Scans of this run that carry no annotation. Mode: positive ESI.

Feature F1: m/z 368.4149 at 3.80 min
337.291:44 332.696:31 327.186:31 324.324:100 309.251:33 301.006:42 292.956:36 292.095:32 284.085:32 283.289:38 282.280:78 230.204:34 224.162:75 195.035:38 187.028:33 175.032:34 135.092:33 133.101:33

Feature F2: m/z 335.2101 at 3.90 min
333.196:100 333.152:58 318.250:56 315.837:64 303.296:60 301.234:62 295.183:62 287.688:76 276.134:60 272.119:68 229.097:53 214.087:51 198.964:59 176.935:55 169.025:55 151.095:50 147.119:53 125.093:51

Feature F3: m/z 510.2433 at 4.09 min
508.513:47 508.229:82 508.083:69 507.334:55 481.261:57 475.279:82 474.281:100 468.316:60 441.233:47 425.188:51 396.416:50 357.173:52 345.915:55 311.711:48 287.186:54 202.092:51 175.027:57 155.051:47

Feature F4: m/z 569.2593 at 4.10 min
542.278:52 530.762:41 526.228:55 510.263:57 509.250:100 507.375:51 506.156:41 466.278:39 465.273:35 445.149:38 436.220:62 435.211:35 398.201:37 390.198:38 362.915:39 325.227:38 214.139:41 91.052:49

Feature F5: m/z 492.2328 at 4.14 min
458.247:100 457.256:64 454.253:79 443.149:59 441.242:77 440.244:60 432.918:61 422.234:55 353.198:61 336.138:54 321.895:54 290.978:54 288.930:69 224.209:52 214.064:56 200.038:79 157.099:55 152.088:60

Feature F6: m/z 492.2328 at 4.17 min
490.273:86 472.261:47 459.250:51 458.240:81 457.282:39 454.252:45 452.711:32 440.232:100 421.270:33 421.230:42 414.259:30 407.287:34 406.268:45 335.201:36 305.093:33 215.066:32 178.086:62 154.057:39

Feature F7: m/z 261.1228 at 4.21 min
259.185:61 259.112:100 259.079:62 242.078:58 238.952:59 220.120:67 214.163:58 201.080:88 192.935:59 182.080:68 181.058:58 181.026:58 162.976:58 159.978:74 153.088:65 137.132:57 128.066:61 113.107:64

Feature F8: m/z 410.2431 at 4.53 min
407.357:6 407.221:6 392.246:10 386.174:7 380.199:9 377.137:6 368.948:7 368.245:7 368.116:8 360.679:8 347.324:7 295.719:8 232.930:7 214.111:8 158.034:7 156.032:100 138.022:13 99.044:6

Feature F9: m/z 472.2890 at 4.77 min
457.729:21 453.296:21 450.241:21 438.242:30 427.207:32 413.277:24 410.192:34 409.192:79 391.182:71 384.746:29 347.233:27 346.230:100 309.210:37 257.145:22 198.948:23 187.971:20 166.097:29 99.024:22

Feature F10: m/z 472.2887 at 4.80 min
470.506:33 450.205:39 442.216:27 428.210:31 427.206:38 414.268:34 409.189:56 395.201:37 391.184:100 376.243:26 346.235:79 314.215:30 297.170:26 295.192:37 273.101:35 265.173:37 248.177:30 109.052:26

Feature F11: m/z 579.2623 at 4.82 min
577.400:33 576.324:37 562.482:42 534.315:33 519.483:41 512.334:37 509.276:36 474.970:50 449.007:42 376.324:42 374.354:36 355.273:34 354.269:44 353.268:100 341.045:66 282.271:41 257.237:32 146.969:33

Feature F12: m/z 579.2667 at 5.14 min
539.217:4 535.666:5 500.854:5 462.874:5 456.221:5 431.460:5 355.272:6 354.267:26 353.266:100 348.233:5 304.158:5 255.160:5 230.989:8 224.131:5 212.990:7 188.095:5 176.030:5 133.030:5

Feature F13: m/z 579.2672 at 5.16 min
564.279:6 563.273:6 561.272:14 473.365:6 462.057:6 446.941:6 436.180:6 354.271:19 354.225:7 353.267:100 352.792:6 341.054:20 331.275:6 281.024:6 250.148:6 249.011:6 230.992:10 212.983:12

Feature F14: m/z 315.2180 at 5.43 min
313.266:89 313.211:100 295.158:53 295.080:72 283.069:56 282.122:67 278.150:64 269.139:54 268.213:59 267.988:56 254.147:62 253.154:67 247.101:53 236.980:59 235.052:63 171.196:63 166.142:81 153.129:52

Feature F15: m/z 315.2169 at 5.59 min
313.268:25 313.208:100 313.177:30 306.191:36 296.217:28 294.158:28 288.913:26 268.291:26 241.155:25 239.086:28 235.195:25 214.914:36 201.235:24 189.013:26 177.024:31 158.965:34 141.126:24 135.045:27

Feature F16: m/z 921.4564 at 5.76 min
844.047:55 790.040:52 789.986:73 774.448:65 773.411:74 702.850:55 697.437:86 677.972:65 651.490:54 608.427:53 593.396:56 584.396:77 567.646:51 547.389:81 507.364:100 361.237:57 290.075:49 226.952:59

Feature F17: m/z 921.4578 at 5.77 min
921.465:100 919.450:53 904.469:47 790.996:46 726.636:51 677.970:55 607.455:48 575.833:46 535.189:50 441.149:51 417.090:45 313.266:82 275.024:45 270.987:48 250.013:51 248.998:56 226.949:49 159.083:52

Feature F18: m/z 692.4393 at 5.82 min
679.395:23 642.402:31 641.410:26 640.406:95 639.404:100 635.409:90 551.352:30 549.328:33 521.309:38 493.355:31 489.355:55 483.260:30 476.358:31 375.244:27 277.223:24 175.216:24 161.099:21 133.101:30

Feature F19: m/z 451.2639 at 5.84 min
449.287:76 448.231:100 437.346:73 434.202:89 432.276:79 407.251:73 393.852:97 339.179:78 335.306:81 313.215:73 304.242:75 299.940:78 295.009:87 281.188:97 270.153:97 237.922:83 129.074:78 100.114:84

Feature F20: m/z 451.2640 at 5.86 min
449.288:100 449.246:43 433.344:38 419.750:36 419.246:66 413.275:45 411.230:35 382.851:35 328.186:42 325.190:44 317.668:35 255.230:40 255.164:34 238.085:43 170.042:57 165.085:37 133.086:35 121.072:50

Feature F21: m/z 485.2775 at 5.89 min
483.310:46 482.780:37 474.302:42 432.359:37 419.222:37 411.231:100 405.191:39 375.213:35 357.232:51 309.187:40 289.185:46 270.280:37 247.209:34 243.149:35 199.123:33 166.088:36 165.094:59 155.098:37

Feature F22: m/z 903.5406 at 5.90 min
900.998:70 853.204:64 833.416:64 830.536:67 768.497:75 632.236:71 469.328:100 357.258:73 356.905:62 350.142:73 292.234:64 247.202:89 200.973:79 171.111:67 155.172:78 145.122:92 142.959:64 133.085:71

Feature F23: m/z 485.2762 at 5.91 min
482.814:100 482.774:45 482.269:42 474.292:60 446.215:38 442.186:39 423.217:28 411.221:59 407.210:31 270.149:33 254.140:33 232.127:27 199.123:27 177.114:30 168.105:31 166.089:27 165.091:45 155.104:29

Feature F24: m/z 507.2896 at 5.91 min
505.408:28 505.314:100 504.300:44 496.347:38 496.307:46 484.758:28 461.781:28 442.828:26 375.252:40 372.175:31 355.227:27 312.206:26 311.201:32 298.179:40 232.135:30 178.117:28 164.093:32 144.077:32

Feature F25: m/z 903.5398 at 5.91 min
900.604:82 897.812:80 894.887:95 823.321:82 812.119:84 691.425:87 644.592:82 553.810:91 438.220:98 403.945:82 390.952:87 356.984:80 341.098:93 283.264:93 270.989:78 193.125:100 164.116:96 153.122:80

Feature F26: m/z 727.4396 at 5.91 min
725.517:100 723.512:31 713.630:30 593.856:29 549.489:52 457.997:34 449.369:31 447.237:30 414.109:29 402.795:34 399.141:33 368.274:31 353.246:31 292.163:29 290.218:38 285.238:32 257.103:30 212.210:29

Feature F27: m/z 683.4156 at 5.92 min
681.583:45 680.540:41 630.936:38 596.584:41 536.327:47 507.311:43 482.229:50 419.251:59 398.124:55 396.059:39 353.265:100 329.232:49 297.273:44 279.200:53 243.131:50 187.121:38 183.093:47 141.017:46

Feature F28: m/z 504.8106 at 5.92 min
502.188:42 497.331:44 496.305:60 487.047:40 447.267:47 441.253:42 433.744:47 433.235:100 430.753:42 266.919:40 254.142:40 210.118:40 202.893:40 193.112:51 177.112:45 166.087:45 156.101:38 133.081:39

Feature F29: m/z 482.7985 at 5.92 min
481.258:100 475.309:57 474.801:59 474.288:54 453.283:34 452.372:32 422.250:34 415.280:36 411.727:36 411.219:72 333.716:38 323.725:32 311.204:35 247.130:32 210.114:36 133.085:76 127.146:31 121.065:39

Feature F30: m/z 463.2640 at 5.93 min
461.294:62 460.799:88 460.336:57 453.325:54 453.287:74 452.784:100 452.288:100 427.734:54 394.730:50 389.216:71 291.232:66 276.154:53 270.143:55 188.096:52 177.123:50 133.087:92 127.145:65 121.063:90

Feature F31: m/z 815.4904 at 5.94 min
813.486:67 768.795:73 746.452:63 745.061:66 734.752:67 648.994:64 632.776:77 595.234:61 592.408:63 540.269:64 401.227:61 313.274:100 229.103:67 226.949:67 191.101:67 188.981:83 163.067:71 116.046:60

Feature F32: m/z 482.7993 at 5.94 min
481.246:78 475.304:55 474.826:58 474.354:59 474.295:93 442.236:56 422.226:59 412.227:75 411.727:100 311.204:64 292.149:53 267.273:60 210.117:54 199.123:53 188.107:58 166.089:67 133.083:73 121.068:59

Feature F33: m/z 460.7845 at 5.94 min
452.797:100 390.865:39 390.217:41 389.718:44 389.210:68 373.258:41 334.222:48 314.859:39 266.162:39 254.138:41 243.128:45 235.114:38 233.159:39 233.070:42 226.116:45 221.143:49 177.112:38 147.080:38

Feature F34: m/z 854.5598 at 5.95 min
743.753:31 722.978:34 701.922:45 695.889:56 616.230:31 579.233:34 427.327:44 384.980:31 377.193:30 301.168:35 269.960:36 247.203:38 228.134:32 226.952:37 193.120:42 148.122:40 133.089:100 120.106:42

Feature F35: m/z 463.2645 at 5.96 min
461.293:82 460.785:82 460.263:35 453.291:69 452.789:46 452.287:96 451.928:36 451.223:53 389.214:54 341.195:44 311.725:36 291.235:34 265.160:44 221.132:48 210.114:64 209.117:41 155.108:36 133.084:100

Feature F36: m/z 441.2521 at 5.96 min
438.750:62 438.236:62 430.210:59 401.274:46 371.162:60 367.207:49 292.255:46 277.083:45 271.154:52 265.017:51 227.132:64 209.123:48 199.124:54 191.046:47 177.109:46 165.091:100 158.962:49 149.094:54

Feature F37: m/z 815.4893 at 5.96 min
811.557:89 797.343:76 730.418:53 729.400:76 694.819:53 681.437:58 592.804:55 539.150:54 509.199:57 507.404:98 426.845:58 401.143:54 337.269:53 335.255:53 313.268:100 267.152:53 247.202:54 133.087:65

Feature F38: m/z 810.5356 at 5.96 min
807.792:46 793.517:69 740.349:51 731.777:47 727.465:54 717.979:49 658.374:49 614.261:54 611.852:46 484.315:51 426.323:54 423.207:49 291.233:93 247.208:100 209.123:67 147.082:60 124.091:57 119.085:60

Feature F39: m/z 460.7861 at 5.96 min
452.285:74 438.232:42 437.244:48 407.205:56 389.715:48 389.216:100 385.257:38 382.193:45 350.197:43 346.221:40 289.199:40 254.137:52 246.143:40 239.145:42 227.183:40 166.097:47 165.096:42 150.101:38

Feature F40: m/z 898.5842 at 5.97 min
851.055:61 843.862:62 831.510:70 778.478:62 735.479:65 604.458:70 577.515:65 575.924:61 490.967:59 423.309:67 291.231:71 270.984:65 247.200:100 241.155:61 191.109:62 177.107:61 133.086:77 51.021:59

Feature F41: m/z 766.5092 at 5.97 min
763.359:26 749.509:37 700.220:26 664.216:26 576.248:31 497.797:28 496.803:27 485.358:33 463.128:30 455.161:26 442.227:38 425.141:27 291.225:100 247.204:47 199.107:27 175.095:32 141.050:39 127.088:27

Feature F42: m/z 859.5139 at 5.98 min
857.430:22 856.593:77 855.586:100 809.201:20 807.634:21 720.545:17 702.444:17 630.391:18 601.239:22 562.250:17 475.291:17 452.787:20 441.303:17 398.891:17 375.193:18 272.177:18 248.195:16 170.090:17

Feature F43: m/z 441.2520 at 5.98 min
439.257:54 438.747:90 436.202:57 431.280:52 430.267:64 407.227:51 377.169:52 367.205:100 335.263:58 286.915:52 248.145:55 210.114:81 199.121:61 177.110:87 165.092:53 156.076:55 128.155:54 121.060:53

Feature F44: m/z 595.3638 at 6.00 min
593.366:73 532.812:62 531.247:68 498.534:70 475.194:70 449.740:100 395.916:68 383.762:86 331.173:64 315.275:68 311.324:70 266.139:79 263.126:71 180.101:66 139.072:79 130.023:89

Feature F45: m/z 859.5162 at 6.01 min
857.599:44 856.586:80 855.583:100 840.553:32 838.555:36 814.098:32 792.715:31 705.347:40 702.449:33 696.393:31 684.422:35 614.382:30 602.224:31 571.332:38 480.147:33 401.290:34 305.204:29 248.210:29

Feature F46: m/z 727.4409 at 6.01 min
725.917:40 725.524:100 724.594:49 724.491:53 723.509:81 717.033:40 648.310:40 641.344:42 626.296:52 576.817:38 511.900:40 469.278:40 463.247:61 339.291:67 311.261:41 305.107:47 285.242:56 148.078:39

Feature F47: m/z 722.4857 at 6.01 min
705.471:39 688.362:41 630.191:38 613.797:39 507.145:35 391.207:40 351.226:35 345.836:39 285.246:35 256.239:37 248.207:61 247.203:100 244.908:39 242.210:35 226.952:35 211.206:79 178.120:39 133.087:37

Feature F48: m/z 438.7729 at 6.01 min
437.238:100 416.250:32 368.220:30 350.909:28 333.716:34 291.222:33 277.159:30 273.136:30 248.132:28 243.121:46 232.127:54 210.114:49 209.114:41 196.089:28 151.156:32 133.087:59 115.036:29 45.950:28

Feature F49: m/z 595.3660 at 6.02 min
593.812:96 593.391:96 518.267:80 483.265:82 445.215:88 420.249:84 368.254:90 287.146:88 239.231:88 204.090:82 199.093:82 172.099:86 171.061:78 158.972:76 144.036:76 141.088:94 139.072:82 111.039:100

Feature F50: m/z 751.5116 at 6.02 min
749.575:31 749.510:100 707.690:21 683.437:46 523.322:49 470.288:20 469.273:56 435.824:21 385.819:23 374.161:21 285.241:49 261.186:21 235.138:22 177.115:22 138.096:21 134.092:19 133.080:21 109.110:20

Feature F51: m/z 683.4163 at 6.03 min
680.484:100 679.476:72 635.010:64 625.226:55 599.352:56 539.293:79 420.269:55 415.292:55 330.062:62 304.961:61 299.107:60 261.148:59 243.115:71 216.094:69 171.064:57 157.084:56 135.082:59 128.961:69

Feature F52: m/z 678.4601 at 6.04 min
669.153:39 664.026:52 662.481:44 661.532:43 661.459:80 627.791:37 564.914:54 441.758:42 346.147:34 345.085:45 335.262:37 291.232:40 247.207:100 204.189:45 201.162:35 177.117:45 163.118:38 163.075:44

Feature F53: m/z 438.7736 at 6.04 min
431.281:54 430.771:55 425.695:60 410.199:54 367.201:100 291.242:52 277.199:67 265.146:52 263.109:59 247.205:61 227.141:51 203.173:52 188.099:52 177.115:71 170.092:53 138.042:64 127.146:53 102.066:64

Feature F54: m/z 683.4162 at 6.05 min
681.477:55 680.486:97 679.553:45 679.475:83 663.459:86 653.385:49 652.139:44 645.359:43 597.321:100 515.702:45 348.271:61 297.175:65 292.013:44 277.100:47 261.276:44 237.152:42 226.948:45 183.098:42

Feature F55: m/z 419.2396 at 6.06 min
417.235:47 416.743:80 416.239:100 414.424:51 336.918:44 325.743:66 311.201:46 288.907:44 287.141:49 283.934:46 235.110:58 232.133:58 204.963:44 196.100:43 185.079:49 128.106:46 107.962:45 107.052:55

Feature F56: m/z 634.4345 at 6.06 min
618.423:46 617.424:71 519.159:31 498.894:40 455.346:51 363.008:31 286.243:43 285.240:60 265.954:31 246.152:28 245.140:100 228.125:33 227.126:93 218.916:28 173.094:31 171.099:32 143.109:31 121.069:33

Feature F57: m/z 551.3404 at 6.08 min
549.354:63 548.346:67 533.272:61 526.279:63 521.255:100 520.362:63 512.346:60 481.264:60 478.231:61 454.265:63 450.233:61 378.891:60 363.194:61 290.150:66 187.069:81 155.063:60 135.119:60 94.068:73

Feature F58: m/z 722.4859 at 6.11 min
706.480:48 705.477:100 579.330:11 495.356:9 292.232:9 291.232:27 265.172:11 247.206:23 245.123:9 221.142:12 193.134:8 177.115:17 175.099:8 165.092:9 147.080:19 134.085:12 133.086:34 118.048:9

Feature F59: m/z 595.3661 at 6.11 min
576.406:54 539.783:51 465.358:59 425.379:54 413.385:51 402.359:55 401.191:52 400.255:60 383.190:61 347.177:55 331.168:85 294.207:55 277.140:61 243.119:73 230.116:61 217.090:55 200.102:63 199.095:100

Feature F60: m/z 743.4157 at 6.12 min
741.434:65 740.474:49 723.433:65 701.341:65 695.329:56 686.474:49 683.442:64 632.314:58 553.856:53 487.116:55 444.796:49 401.339:58 362.921:61 353.287:50 339.285:79 285.240:100 226.950:72 177.114:84

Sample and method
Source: Cyanobacteria
Instrument: maXis
Preparation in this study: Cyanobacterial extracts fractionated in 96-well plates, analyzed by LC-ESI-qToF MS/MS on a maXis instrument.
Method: LC-ESI-qToF MS/MS, maXis
Study: Cyanobacteria
Repository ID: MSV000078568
